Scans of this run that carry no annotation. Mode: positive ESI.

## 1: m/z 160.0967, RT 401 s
-----
69.034 (191),
70.065 (272),
72.081 (43),
86.060 (165),
89.936 (36),
96.081 (50),
98.060 (651),
98.096 (671),
100.075 (506),
101.060 (36),
115.025 (38),
124.075 (56),
142.086 (644),
160.097 (999)
-----

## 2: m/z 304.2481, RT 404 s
-----
53.002 (47),
55.054 (108),
69.070 (698),
111.116 (999),
199.169 (131)
-----

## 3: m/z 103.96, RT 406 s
-----
58.066 (551),
60.081 (999),
62.060 (958),
86.060 (609)
-----

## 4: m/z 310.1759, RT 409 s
-----
56.050 (45),
65.039 (21),
83.060 (76),
84.045 (685),
91.054 (447),
101.070 (28),
129.065 (136),
130.050 (999),
136.076 (153),
147.077 (119),
247.107 (55),
248.090 (86),
265.116 (133)
-----

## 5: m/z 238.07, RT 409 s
-----
62.929 (36),
64.928 (477),
173.868 (53),
187.883 (103),
191.878 (999),
214.895 (566),
214.931 (65)
-----

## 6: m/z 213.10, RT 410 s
-----
57.045 (40),
83.061 (46),
84.055 (246),
127.051 (31),
168.069 (150),
169.073 (40),
170.080 (939),
185.103 (999),
213.099 (153)
-----

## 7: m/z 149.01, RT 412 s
-----
62.929 (589),
67.054 (21),
73.064 (45),
107.987 (31),
121.966 (79),
125.998 (999),
129.981 (22),
149.013 (209)
-----

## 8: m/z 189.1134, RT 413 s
-----
64.927 (79),
66.034 (395),
107.060 (999),
116.144 (21),
148.087 (367),
179.216 (23),
189.113 (739)
-----

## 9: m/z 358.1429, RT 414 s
-----
96.045 (263),
121.010 (119),
133.053 (88),
140.016 (911),
149.006 (201),
166.033 (657),
182.027 (110),
208.042 (999),
225.070 (194),
253.064 (99),
271.074 (467),
295.074 (204),
313.083 (260),
313.179 (46)
-----

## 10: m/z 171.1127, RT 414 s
-----
55.055 (148),
56.050 (33),
57.057 (69),
69.069 (50),
72.045 (365),
84.044 (228),
84.081 (126),
89.071 (163),
100.113 (50),
108.081 (112),
112.076 (59),
125.108 (999),
130.050 (156),
171.113 (700)
-----

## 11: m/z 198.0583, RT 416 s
-----
80.049 (406),
81.057 (34),
93.874 (28),
108.044 (999),
109.053 (841),
128.012 (29),
141.024 (50),
156.048 (611),
198.059 (378)
-----

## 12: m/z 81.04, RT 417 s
-----
53.998 (333),
54.034 (999)
-----

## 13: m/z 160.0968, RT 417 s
-----
58.066 (39),
69.034 (159),
70.065 (262),
72.081 (42),
86.060 (193),
96.081 (46),
98.060 (626),
98.096 (926),
100.075 (368),
101.060 (35),
115.025 (44),
124.076 (122),
142.086 (851),
160.097 (999)
-----

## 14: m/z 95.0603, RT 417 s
-----
53.998 (999),
54.034 (747),
67.029 (20),
95.060 (142)
-----

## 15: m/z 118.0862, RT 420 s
-----
52.080 (26),
53.039 (39),
58.066 (999),
59.073 (121),
71.047 (26),
72.044 (42),
76.076 (403),
100.075 (477),
118.086 (674)
-----

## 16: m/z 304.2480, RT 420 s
-----
53.002 (59),
55.054 (109),
67.054 (31),
69.070 (655),
80.049 (20),
84.044 (36),
85.029 (78),
91.054 (33),
108.044 (26),
111.116 (999),
130.050 (24),
155.014 (21),
183.084 (27),
199.169 (75)
-----

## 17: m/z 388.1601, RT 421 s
-----
65.039 (72),
85.028 (44),
91.054 (113),
95.012 (42),
103.055 (105),
107.049 (86),
111.044 (82),
135.081 (60),
139.039 (162),
141.017 (44),
154.063 (473),
163.075 (250),
180.079 (112),
195.102 (999)
-----

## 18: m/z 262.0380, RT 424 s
-----
53.039 (21),
80.049 (318),
96.045 (31),
108.044 (999),
124.040 (28),
125.047 (57),
139.063 (50),
140.071 (86),
150.055 (28),
182.081 (748),
262.036 (50)
-----

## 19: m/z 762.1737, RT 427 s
-----
65.039 (30),
92.050 (32),
110.060 (543),
111.045 (47),
152.071 (999),
232.026 (654),
249.053 (731),
266.081 (71)
-----

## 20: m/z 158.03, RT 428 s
-----
68.050 (13),
70.995 (48),
72.003 (20),
80.049 (18),
84.045 (19),
85.011 (38),
98.060 (19),
112.022 (230),
113.005 (13),
113.029 (618),
140.017 (41),
140.070 (16),
158.027 (999)
-----

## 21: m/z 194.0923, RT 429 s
-----
67.042 (28),
78.034 (21),
80.049 (42),
96.044 (43),
110.060 (131),
122.023 (25),
126.056 (168),
136.039 (60),
153.065 (999)
-----

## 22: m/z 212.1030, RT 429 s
-----
58.066 (180),
70.065 (116),
72.081 (116),
83.060 (274),
90.091 (83),
96.069 (62),
97.076 (55),
109.076 (186),
123.011 (127),
124.087 (999),
166.097 (352),
168.070 (55),
170.093 (201),
194.093 (67)
-----

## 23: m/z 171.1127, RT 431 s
-----
55.054 (63),
57.058 (116),
72.045 (140),
83.085 (47),
84.045 (136),
84.081 (116),
88.039 (164),
89.071 (53),
108.080 (83),
112.076 (49),
125.108 (999),
130.050 (154),
130.087 (69),
171.114 (771)
-----

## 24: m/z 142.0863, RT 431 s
-----
55.054 (20),
56.050 (66),
68.050 (748),
70.065 (16),
72.080 (16),
82.065 (23),
96.081 (615),
100.075 (79),
101.079 (16),
114.054 (48),
142.087 (999)
-----

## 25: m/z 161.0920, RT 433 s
-----
56.050 (118),
84.044 (999),
101.071 (21),
116.071 (45),
144.065 (399),
161.093 (28)
-----

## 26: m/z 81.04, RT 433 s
-----
53.998 (323),
54.034 (999)
-----

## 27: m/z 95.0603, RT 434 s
-----
53.998 (999),
54.034 (763),
68.050 (60),
95.060 (363)
-----

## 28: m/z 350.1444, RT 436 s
-----
57.034 (57),
74.097 (144),
85.029 (161),
95.013 (50),
101.060 (60),
129.054 (999),
141.018 (66)
-----

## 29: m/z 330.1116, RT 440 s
-----
96.044 (268),
112.022 (80),
121.010 (155),
133.052 (96),
140.016 (999),
149.006 (193),
166.032 (615),
182.026 (101),
184.042 (66),
208.042 (728),
225.070 (128),
271.074 (265),
295.075 (88),
313.084 (100)
-----

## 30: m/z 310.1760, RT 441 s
-----
56.050 (23),
83.060 (24),
84.044 (541),
85.029 (132),
91.054 (338),
129.065 (103),
130.050 (999),
136.075 (136),
147.077 (104),
247.108 (51),
248.091 (77),
265.116 (127)
-----

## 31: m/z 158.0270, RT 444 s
-----
70.995 (51),
72.003 (23),
80.050 (17),
85.011 (31),
112.022 (230),
113.029 (658),
140.016 (44),
158.027 (999)
-----

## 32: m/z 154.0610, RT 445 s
-----
52.018 (36),
68.013 (540),
69.044 (72),
82.063 (17),
95.024 (635),
95.060 (41),
111.063 (26),
112.051 (212),
126.054 (30),
126.092 (18),
127.057 (23),
136.050 (473),
136.074 (22),
154.060 (999)
-----

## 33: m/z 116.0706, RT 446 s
-----
55.018 (422),
55.055 (142),
56.050 (24),
57.034 (122),
70.065 (314),
71.049 (89),
72.044 (24),
72.081 (87),
73.084 (18),
98.060 (473),
116.070 (999)
-----

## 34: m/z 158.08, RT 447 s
-----
70.995 (61),
72.003 (26),
80.049 (35),
85.011 (61),
112.022 (417),
113.006 (20),
113.029 (999),
140.016 (82)
-----

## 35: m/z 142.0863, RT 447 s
-----
56.050 (57),
68.050 (784),
70.065 (17),
96.081 (659),
100.076 (31),
114.055 (36),
142.087 (999)
-----

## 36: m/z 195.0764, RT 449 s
-----
65.039 (166),
92.050 (309),
120.044 (999)
-----

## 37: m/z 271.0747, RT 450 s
-----
80.049 (22),
84.044 (22),
96.044 (399),
108.044 (66),
112.022 (90),
121.010 (30),
140.016 (999),
149.006 (54),
162.022 (20),
166.032 (168),
182.027 (325),
208.041 (112),
271.074 (29)
-----

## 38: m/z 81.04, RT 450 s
-----
53.998 (342),
54.034 (999)
-----

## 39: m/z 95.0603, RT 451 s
-----
53.998 (999),
54.034 (733),
68.050 (105),
95.060 (615)
-----

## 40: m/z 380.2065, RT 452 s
-----
57.034 (38),
60.081 (93),
84.081 (34),
85.029 (999),
91.054 (115),
107.049 (85),
115.054 (75),
117.070 (435),
144.101 (35),
145.101 (163),
173.097 (38),
191.106 (65),
275.127 (657),
380.208 (546)
-----

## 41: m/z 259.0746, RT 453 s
-----
84.080 (29),
93.057 (47),
109.053 (182),
110.060 (310),
112.022 (21),
137.005 (20),
140.016 (114),
148.039 (74),
154.032 (338),
165.000 (23),
182.027 (999),
196.042 (54),
224.038 (166),
242.047 (180)
-----

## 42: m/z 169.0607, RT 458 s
-----
54.034 (79),
55.018 (22),
68.050 (41),
81.045 (52),
84.045 (42),
95.060 (209),
96.045 (33),
96.069 (128),
97.076 (209),
100.076 (47),
123.055 (999),
125.071 (191),
169.060 (198)
-----

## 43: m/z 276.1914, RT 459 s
-----
56.050 (20),
84.081 (999),
85.029 (133),
126.092 (649),
129.103 (23),
143.119 (23),
189.123 (58),
213.122 (150),
231.133 (193)
-----

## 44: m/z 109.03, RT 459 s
-----
62.990 (999),
65.006 (588),
81.000 (59),
91.021 (48),
109.032 (324)
-----

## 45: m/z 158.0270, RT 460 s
-----
70.065 (48),
70.995 (43),
72.003 (11),
80.049 (11),
85.011 (31),
98.060 (88),
112.022 (245),
113.030 (570),
140.016 (35),
140.071 (34),
158.027 (999)
-----

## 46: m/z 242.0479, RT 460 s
-----
65.039 (35),
93.057 (61),
109.052 (222),
110.060 (418),
112.022 (36),
124.087 (37),
137.006 (38),
140.016 (130),
148.039 (84),
154.032 (380),
165.001 (63),
182.027 (999),
196.043 (60),
224.039 (123)
-----

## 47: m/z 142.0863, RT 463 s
-----
56.050 (60),
68.050 (691),
86.060 (15),
96.081 (623),
114.055 (32),
142.087 (999)
-----

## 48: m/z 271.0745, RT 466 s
-----
68.050 (31),
96.044 (373),
108.044 (45),
112.022 (93),
121.011 (44),
130.050 (28),
140.016 (999),
149.006 (54),
162.022 (35),
166.032 (156),
182.027 (315),
208.042 (146),
225.071 (26),
271.073 (23)
-----

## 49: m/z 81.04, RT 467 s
-----
53.998 (336),
54.034 (999)
-----

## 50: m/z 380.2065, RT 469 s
-----
57.034 (47),
60.081 (93),
85.029 (999),
91.054 (103),
107.049 (100),
115.054 (79),
117.070 (414),
144.101 (31),
145.101 (139),
163.075 (29),
173.096 (43),
191.106 (75),
275.127 (595),
380.207 (578)
-----

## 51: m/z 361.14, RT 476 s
-----
96.044 (353),
97.048 (219),
140.016 (201),
141.020 (185),
142.013 (963),
143.016 (717),
168.028 (534),
169.030 (560),
210.037 (529),
211.041 (999),
228.068 (208),
274.073 (550),
298.073 (222),
316.084 (350)
-----

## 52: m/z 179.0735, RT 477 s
-----
53.002 (50),
53.039 (83),
55.018 (57),
57.073 (46),
65.005 (272),
67.054 (236),
69.070 (298),
79.054 (939),
97.065 (999),
140.101 (66),
161.064 (63),
179.075 (579)
-----

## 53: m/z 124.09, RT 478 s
-----
52.045 (35),
68.091 (30),
83.060 (235),
96.044 (322),
124.087 (999)
-----

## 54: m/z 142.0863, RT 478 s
-----
55.054 (16),
56.050 (58),
68.050 (796),
70.065 (16),
82.065 (24),
96.081 (681),
100.076 (223),
114.055 (19),
124.076 (16),
142.087 (999)
-----

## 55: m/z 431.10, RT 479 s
-----
65.039 (41),
81.033 (28),
91.055 (105),
118.073 (24),
128.062 (54),
137.023 (125),
152.063 (81),
153.071 (45),
181.064 (71),
192.111 (25),
199.076 (140),
227.068 (62),
248.021 (31),
255.065 (999)
-----

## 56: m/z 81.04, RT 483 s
-----
53.998 (294),
54.034 (999),
57.916 (22),
59.947 (21),
66.970 (23),
76.976 (24)
-----

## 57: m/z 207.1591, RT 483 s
-----
55.054 (134),
57.070 (380),
66.034 (40),
83.060 (77),
83.085 (59),
89.060 (999),
101.097 (145),
107.070 (42),
124.087 (186),
133.086 (198),
145.122 (39),
148.087 (52),
151.096 (64),
165.113 (196)
-----

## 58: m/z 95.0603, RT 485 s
-----
53.998 (999),
54.034 (537),
68.050 (129),
95.060 (671)
-----

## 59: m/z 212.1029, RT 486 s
-----
58.066 (93),
72.081 (78),
83.060 (159),
96.068 (59),
109.076 (156),
121.967 (56),
123.011 (63),
124.087 (705),
129.054 (999),
130.059 (79),
151.062 (67),
160.133 (58),
166.097 (180),
170.093 (143)
-----

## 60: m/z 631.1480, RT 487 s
-----
151.036 (999),
199.022 (161),
327.071 (898)
-----

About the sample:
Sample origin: Homo sapiens
MS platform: Q Exactive
Extract: chloroform/methanol/water (1:3:1)
Material: urine
Smoking: NonSmoker
Method: pHILIC, Q Exactive, positive mode MS/MS
Clinical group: resistant hypertension patients
Dataset: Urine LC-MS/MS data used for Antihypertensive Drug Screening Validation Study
